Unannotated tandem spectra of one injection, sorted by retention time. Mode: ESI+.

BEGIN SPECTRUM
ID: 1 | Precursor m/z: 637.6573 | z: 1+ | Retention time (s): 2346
mass, INTENSITY
312.3369, 15
326.3278, 96
458.3151, 3
459.2408, 8
515.3033, 3
525.4940, 3
563.5087, 3
577.5343, 2
580.2327, 9
581.2897, 100
582.3296, 27
619.4803, 10
620.4691, 5
629.3840, 8
END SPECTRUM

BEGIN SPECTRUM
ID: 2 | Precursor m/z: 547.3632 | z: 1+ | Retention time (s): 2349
mass, INTENSITY
210.1969, 100
210.8894, 4
227.2368, 27
309.3300, 7
434.8353, 4
459.4608, 6
471.5703, 4
473.4368, 6
487.5559, 6
489.5083, 12
491.3276, 13
502.4773, 23
529.5187, 100
530.5007, 86
END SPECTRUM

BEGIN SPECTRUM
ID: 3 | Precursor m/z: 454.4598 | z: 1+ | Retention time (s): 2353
mass, INTENSITY
123.1068, 3
207.1629, 2
239.2959, 5
267.1440, 3
329.3436, 3
391.4012, 2
394.4659, 4
409.4464, 7
419.4850, 4
423.5105, 2
436.5108, 27
437.3903, 100
438.0589, 3
454.4656, 75
END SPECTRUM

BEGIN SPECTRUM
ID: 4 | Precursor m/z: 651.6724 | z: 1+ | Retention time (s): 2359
mass, INTENSITY
91.0534, 1
95.0847, 2
159.1159, 1
184.0725, 2
326.3410, 3
483.1914, 10
511.2296, 1
539.2529, 100
595.3157, 49
END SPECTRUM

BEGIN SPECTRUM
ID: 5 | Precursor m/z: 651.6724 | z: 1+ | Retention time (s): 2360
mass, INTENSITY
326.3231, 100
340.2816, 1
539.2692, 5
595.2975, 47
596.3101, 11
END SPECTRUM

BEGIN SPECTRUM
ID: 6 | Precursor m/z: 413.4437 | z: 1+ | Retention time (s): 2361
mass, INTENSITY
135.0794, 6
149.0577, 6
171.0055, 11
175.1113, 9
189.0148, 24
217.1211, 9
245.1518, 15
287.1986, 9
301.1396, 100
302.1418, 12
324.3332, 5
352.3959, 5
395.3274, 6
395.4122, 13
END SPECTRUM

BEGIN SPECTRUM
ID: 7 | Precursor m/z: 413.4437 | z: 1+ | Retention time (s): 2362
mass, INTENSITY
203.1721, 11
217.1774, 16
245.2195, 34
267.2966, 12
287.2616, 25
301.2653, 40
329.2936, 27
353.3599, 18
355.3400, 23
357.3487, 31
367.3529, 13
368.4187, 19
395.3749, 100
396.3712, 70
END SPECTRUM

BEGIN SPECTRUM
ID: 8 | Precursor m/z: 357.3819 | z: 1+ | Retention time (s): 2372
mass, INTENSITY
171.1795, 9
187.0126, 8
203.1700, 10
227.2685, 5
231.1780, 7
232.2687, 8
245.2003, 6
273.3050, 6
283.1993, 5
299.3590, 11
312.3816, 85
313.2711, 6
315.3793, 14
339.3401, 100
END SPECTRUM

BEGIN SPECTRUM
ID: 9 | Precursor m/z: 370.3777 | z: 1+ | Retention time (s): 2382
mass, INTENSITY
95.0843, 3
106.0854, 5
111.1165, 2
142.1228, 5
152.0836, 3
277.0284, 2
300.3248, 6
314.1852, 7
324.3263, 4
325.3282, 18
338.0331, 2
340.3560, 8
342.3716, 16
352.3562, 100
END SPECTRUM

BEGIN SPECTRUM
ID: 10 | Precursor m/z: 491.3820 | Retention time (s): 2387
mass, INTENSITY
123.0686, 4
151.1860, 6
165.1236, 8
270.2966, 4
365.2437, 3
403.4000, 4
431.4402, 12
433.4095, 17
434.2766, 6
435.2065, 7
445.4404, 4
455.4253, 17
473.4399, 100
474.3719, 9
END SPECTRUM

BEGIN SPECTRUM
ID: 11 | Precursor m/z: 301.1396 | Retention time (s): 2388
mass, INTENSITY
240.2313, 3
245.0764, 1
282.3146, 3
283.3203, 1
301.1398, 100
END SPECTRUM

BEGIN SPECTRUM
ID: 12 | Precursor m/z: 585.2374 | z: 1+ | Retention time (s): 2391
mass, INTENSITY
211.1859, 20
340.0082, 13
566.0154, 2
567.0023, 6
568.1570, 100
END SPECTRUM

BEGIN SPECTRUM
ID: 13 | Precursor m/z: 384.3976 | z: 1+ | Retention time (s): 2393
mass, INTENSITY
97.1005, 2
143.9106, 1
259.1164, 1
288.1029, 2
290.8108, 1
298.3098, 4
310.3094, 27
315.6630, 1
323.3297, 100
328.3560, 10
331.1448, 1
338.3770, 10
342.3706, 2
366.3716, 69
END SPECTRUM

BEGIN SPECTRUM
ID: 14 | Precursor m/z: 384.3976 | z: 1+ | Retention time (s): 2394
mass, INTENSITY
323.3299, 42
324.3346, 2
338.3296, 3
342.3763, 2
356.3218, 2
366.3875, 100
367.3188, 11
END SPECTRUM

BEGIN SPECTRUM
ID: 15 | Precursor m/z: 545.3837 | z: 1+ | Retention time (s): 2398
mass, INTENSITY
432.8337, 3
433.4580, 6
463.2998, 3
471.3597, 7
482.4456, 5
485.5056, 4
487.4999, 7
489.3123, 40
499.4998, 20
500.3800, 100
503.4467, 5
510.3800, 3
527.4324, 50
528.4986, 11
END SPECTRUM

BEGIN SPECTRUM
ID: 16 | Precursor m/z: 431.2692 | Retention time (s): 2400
mass, INTENSITY
118.0856, 5
141.1759, 3
179.1831, 2
273.0394, 3
289.1324, 5
307.2043, 2
314.3131, 20
319.1678, 3
321.0312, 3
357.3315, 2
375.1765, 100
376.1141, 3
413.3603, 11
414.3540, 3
END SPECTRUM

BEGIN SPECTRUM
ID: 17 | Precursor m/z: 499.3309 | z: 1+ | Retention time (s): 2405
mass, INTENSITY
331.1439, 1
387.2067, 19
443.2692, 100
499.3314, 16
END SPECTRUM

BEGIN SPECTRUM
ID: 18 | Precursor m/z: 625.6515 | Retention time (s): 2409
mass, INTENSITY
313.3572, 100
314.3305, 51
339.2921, 8
569.4388, 1
607.4063, 3
608.4749, 1
END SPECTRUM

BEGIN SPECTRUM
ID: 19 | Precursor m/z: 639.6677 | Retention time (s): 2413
mass, INTENSITY
312.3786, 19
326.3331, 94
353.3675, 23
376.2632, 9
507.4854, 10
509.4186, 9
579.5691, 21
581.5701, 21
583.3883, 100
584.3579, 29
594.4941, 14
595.5272, 10
621.5333, 54
622.5120, 35
END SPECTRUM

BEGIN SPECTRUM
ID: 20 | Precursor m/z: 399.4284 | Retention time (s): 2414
mass, INTENSITY
128.9799, 5
199.0715, 15
231.1632, 52
255.1941, 22
273.2318, 15
299.1615, 100
300.2353, 7
311.3199, 6
339.2741, 33
343.4170, 7
353.4095, 7
369.4173, 10
381.3069, 35
382.3405, 9
END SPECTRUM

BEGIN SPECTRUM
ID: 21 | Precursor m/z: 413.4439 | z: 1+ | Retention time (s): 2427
mass, INTENSITY
95.0844, 9
123.1161, 7
161.9904, 5
171.0040, 12
175.1107, 6
189.0152, 24
203.1416, 7
217.1208, 6
245.1523, 11
301.1396, 100
302.1437, 19
311.3247, 6
395.3303, 17
395.4092, 14
END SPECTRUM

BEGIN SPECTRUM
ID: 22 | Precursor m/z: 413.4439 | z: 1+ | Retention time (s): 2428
mass, INTENSITY
203.1696, 9
245.2582, 21
269.1278, 11
283.1594, 9
301.2353, 29
313.0664, 11
324.3403, 9
329.2139, 9
339.3155, 9
353.3882, 15
357.3042, 24
368.4514, 8
395.3312, 100
396.3491, 28
END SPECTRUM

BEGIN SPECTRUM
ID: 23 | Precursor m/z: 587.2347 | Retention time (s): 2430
mass, INTENSITY
211.2208, 11
213.1930, 4
250.2066, 22
341.1400, 2
342.1155, 4
458.1684, 2
499.5438, 2
500.4284, 2
529.5989, 4
531.4115, 3
541.5655, 2
568.5891, 7
570.0598, 100
570.7600, 2
END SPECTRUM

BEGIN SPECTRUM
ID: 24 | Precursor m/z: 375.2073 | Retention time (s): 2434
mass, INTENSITY
109.1371, 3
123.1638, 5
135.0792, 5
149.0456, 3
165.2087, 4
189.1657, 5
207.1969, 3
263.2091, 3
291.2097, 3
293.1215, 4
319.1401, 100
320.0947, 12
357.3604, 15
358.3180, 8
END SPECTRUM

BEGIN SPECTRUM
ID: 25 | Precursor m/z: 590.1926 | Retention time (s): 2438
mass, INTENSITY
265.2014, 5
515.6175, 8
529.7029, 5
530.4652, 23
531.4883, 27
532.5255, 19
534.4764, 6
545.4067, 21
554.6901, 8
555.5958, 11
558.5942, 6
571.5554, 38
572.6181, 76
573.4863, 100
END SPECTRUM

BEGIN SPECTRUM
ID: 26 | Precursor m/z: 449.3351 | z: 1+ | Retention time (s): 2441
mass, INTENSITY
109.1472, 6
123.1284, 7
137.1168, 4
147.1531, 6
151.1464, 5
165.1104, 17
183.1310, 7
291.3006, 5
307.3452, 5
323.3401, 5
391.4441, 14
413.3729, 12
431.4564, 100
432.3843, 9
END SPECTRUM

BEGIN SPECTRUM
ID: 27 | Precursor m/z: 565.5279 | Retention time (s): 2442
mass, INTENSITY
95.0845, 33
104.1067, 100
109.1005, 50
109.8527, 28
111.1157, 56
123.1160, 46
140.1431, 47
151.1926, 32
178.0555, 27
264.1633, 28
488.8622, 33
512.3814, 30
END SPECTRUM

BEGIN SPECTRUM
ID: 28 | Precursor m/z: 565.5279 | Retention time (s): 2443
mass, INTENSITY
449.4562, 6
477.4980, 11
489.4883, 5
501.8859, 6
505.4566, 20
506.6932, 8
507.5592, 30
508.4698, 7
509.3355, 11
519.5970, 12
529.4686, 14
533.4937, 6
547.4540, 100
548.4517, 26
END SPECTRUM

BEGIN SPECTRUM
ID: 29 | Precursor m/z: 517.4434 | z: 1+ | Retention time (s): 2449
mass, INTENSITY
251.2051, 2
363.3365, 16
405.3544, 100
406.2085, 1
445.4332, 4
499.4587, 2
502.4434, 13
END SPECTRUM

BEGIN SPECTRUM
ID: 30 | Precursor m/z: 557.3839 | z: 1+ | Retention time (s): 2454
mass, INTENSITY
123.0796, 5
123.1155, 3
165.1620, 2
207.0607, 2
275.3022, 2
289.2643, 2
295.1464, 3
389.1848, 10
427.2385, 3
445.2485, 100
483.3050, 3
501.3110, 58
522.2528, 2
539.5298, 2
END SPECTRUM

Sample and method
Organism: Homo sapiens
Mass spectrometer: LTQ Orbitrap Velos
Study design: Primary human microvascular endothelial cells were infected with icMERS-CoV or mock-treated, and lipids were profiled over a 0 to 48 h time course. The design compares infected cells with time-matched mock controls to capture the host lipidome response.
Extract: MPLEx chloroform phase (lipids)
Material: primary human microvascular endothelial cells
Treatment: icMERS-CoV infection
Method: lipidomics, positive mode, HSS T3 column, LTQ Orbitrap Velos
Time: 24 h
Study: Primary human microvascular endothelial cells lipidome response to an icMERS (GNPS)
